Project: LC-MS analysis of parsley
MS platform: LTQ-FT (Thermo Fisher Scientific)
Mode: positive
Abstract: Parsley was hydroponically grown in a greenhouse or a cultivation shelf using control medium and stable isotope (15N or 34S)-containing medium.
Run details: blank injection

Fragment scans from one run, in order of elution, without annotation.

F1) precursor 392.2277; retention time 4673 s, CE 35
149.0219:1000 | 166.9572:428 | 149.9452:382 | 280.0223:267 | 334.3214:205 | 278.2285:150 | 342.1253:128 | 122.9783:128 | 356.4399:118 | 351.7001:108 | 372.0311:97 | 357.3144:96 | 278.9899:95 | 375.2968:94 | 346.1261:78 | 168.0965:70 | 275.1899:56 | 260.8152:55 | 112.8844:53 | 165.1340:49 | 181.0287:49 | 170.8947:46

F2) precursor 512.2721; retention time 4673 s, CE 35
494.3986:1000 | 452.3623:349 | 423.2539:310 | 495.3229:295 | 493.6567:289 | 352.4073:231 | 382.3035:202 | 328.2516:191 | 436.2195:168 | 463.1335:163 | 424.0815:162 | 396.8696:156 | 466.0671:155 | 364.4286:141 | 343.8001:140 | 438.1498:132 | 280.2151:125 | 453.2980:122 | 298.2772:110 | 433.3829:110 | 197.1223:109 | 449.3676:104

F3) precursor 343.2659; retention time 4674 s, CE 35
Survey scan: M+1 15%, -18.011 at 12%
325.2316:1000 | 307.2991:42 | 247.2310:11 | 122.9888:11

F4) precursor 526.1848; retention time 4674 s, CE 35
508.4393:1000 | 507.1733:732 | 465.5068:621 | 407.4604:554 | 379.0261:473 | 495.1900:372 | 467.2878:303 | 491.1451:297 | 370.1689:294 | 334.2038:285 | 447.3354:279 | 464.4206:275 | 514.0480:259 | 316.1450:254 | 361.6750:249 | 480.2249:242 | 437.2228:232 | 412.7089:231 | 255.2205:227 | 353.1931:225 | 395.3721:218 | 354.1746:209

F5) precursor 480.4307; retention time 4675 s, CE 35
462.4480:1000 | 420.3846:236 | 445.3928:203 | 161.0657:192 | 293.2248:189 | 463.3901:184 | 271.3091:169 | 392.3992:165 | 338.2966:151 | 422.3383:138 | 254.1450:136 | 434.2921:136 | 321.2085:134 | 471.0584:133 | 322.1986:133 | 421.0816:132 | 351.1147:129 | 406.8517:117 | 220.0605:117 | 393.0829:114 | 325.2495:105 | 418.5146:92

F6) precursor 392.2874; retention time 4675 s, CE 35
148.9596:1000 | 150.0724:540 | 374.2982:489 | 279.1031:303 | 279.9546:284 | 375.2904:266 | 343.3609:150 | 168.0113:101 | 356.3472:94 | 260.7226:85 | 357.1204:78 | 177.0658:77 | 234.1877:71 | 274.3314:69 | 184.2103:66 | 364.3486:60 | 351.2317:56 | 197.1152:56 | 225.0061:54 | 206.0347:50 | 123.0685:46 | 139.0920:45

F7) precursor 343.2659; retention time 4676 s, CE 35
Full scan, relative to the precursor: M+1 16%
325.1855:1000 | 307.2005:47 | 247.1667:11

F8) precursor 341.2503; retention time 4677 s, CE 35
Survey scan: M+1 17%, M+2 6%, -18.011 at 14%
323.2054:1000 | 247.2703:52 | 120.8927:36 | 135.0574:33 | 305.3344:27 | 149.0721:22 | 109.1001:16 | 123.0623:16 | 147.0647:15 | 231.1688:14 | 186.9033:13 | 188.9924:13 | 183.0494:13 | 175.0915:13 | 151.0610:12 | 245.2039:12 | 137.0561:11 | 168.9878:10 | 217.2234:10

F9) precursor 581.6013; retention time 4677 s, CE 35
563.3984:1000 | 535.0764:257 | 467.0951:240 | 393.3350:214 | 523.2220:201 | 449.1735:195 | 565.2304:173 | 383.3239:166 | 547.4417:157 | 411.3036:154 | 521.3564:147 | 522.5818:143 | 564.1538:129 | 355.1725:119 | 561.9862:115 | 425.8247:103 | 549.3533:101 | 309.3734:99 | 539.9360:98 | 323.1733:95 | 285.3411:92 | 493.3419:91

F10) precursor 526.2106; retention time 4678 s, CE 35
508.3093:1000 | 466.1553:485 | 334.8052:448 | 468.5220:281 | 507.2395:268 | 293.2274:236 | 492.3054:232 | 376.3369:230 | 367.2757:216 | 509.3170:190 | 441.4353:188 | 485.3874:174 | 162.1171:172 | 495.0854:169 | 411.4005:167 | 221.1902:166 | 425.4458:166 | 439.4641:165 | 254.8806:151 | 407.0281:138 | 434.2617:137 | 465.0843:124

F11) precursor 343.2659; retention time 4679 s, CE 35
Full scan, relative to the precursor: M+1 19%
325.1802:1000 | 307.2119:50 | 247.1193:12 | 249.2568:12

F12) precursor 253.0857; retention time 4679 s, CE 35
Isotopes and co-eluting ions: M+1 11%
150.9036:1000 | 235.0822:250 | 238.1719:156 | 225.1290:99 | 197.1112:94 | 217.1786:77 | 167.1132:57 | 177.0077:39 | 207.0701:39 | 132.9508:32 | 146.9976:30 | 122.9109:30 | 165.0248:30 | 195.0166:29 | 193.0739:26 | 102.9661:25 | 239.0629:23 | 152.0639:22 | 95.0268:20 | 182.9723:17 | 109.0885:17 | 110.9818:15
